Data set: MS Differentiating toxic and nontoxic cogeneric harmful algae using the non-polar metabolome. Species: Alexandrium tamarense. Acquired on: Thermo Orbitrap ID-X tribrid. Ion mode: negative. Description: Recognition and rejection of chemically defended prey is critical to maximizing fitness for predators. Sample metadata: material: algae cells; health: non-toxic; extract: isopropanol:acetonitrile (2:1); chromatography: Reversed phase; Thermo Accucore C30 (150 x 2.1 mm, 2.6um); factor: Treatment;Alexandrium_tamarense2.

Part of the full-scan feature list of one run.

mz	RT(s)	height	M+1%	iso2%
737.463	153	1.0e5	-	-
499.365	153	5.0e5	41	-
685.432	153	4.5e5	40	-
681.458	153	3.8e5	43	-
599.370	153	1.7e5	-	-
903.657	153	1.3e5	-	-
894.595	153	1.2e5	-	-
731.495	153	1.2e5	-	-
487.020	153	1.1e5	-	-
583.457	153	1.1e5	-	-
949.517	154	3.7e5	72	25
961.518	154	2.9e5	73	-
613.385	154	2.4e5	-	-
810.447	154	1.5e5	-	-
776.481	154	1.2e5	-	-
327.254	154	1.0e5	-	-
693.452	155	5.8e5	53	-
529.366	155	3.3e5	28	-
609.400	155	2.9e5	49	-
830.564	155	2.6e5	42	-
742.467	155	2.5e5	44	-
629.380	155	2.3e5	49	-
783.436	155	2.3e5	-	-
669.437	155	1.8e5	-	-
479.411	155	1.6e5	-	-
1033.575	155	1.4e5	68	-
679.443	155	1.4e5	-	-
949.699	155	1.1e5	-	-
523.474	155	1.1e5	-	-
675.424	155	1.0e5	-	-
843.490	155	1.0e5	-	-
963.489	155	4.3e5	49	28
1902.035	155	3.4e5	97	61
877.588	155	2.3e5	-	-
927.511	155	1.8e5	54	-
1088.498	155	1.8e5	-	-
497.422	155	1.7e5	-	-
882.559	155	1.7e5	-	-
795.436	155	1.4e5	-	-
641.380	155	1.4e5	-	-
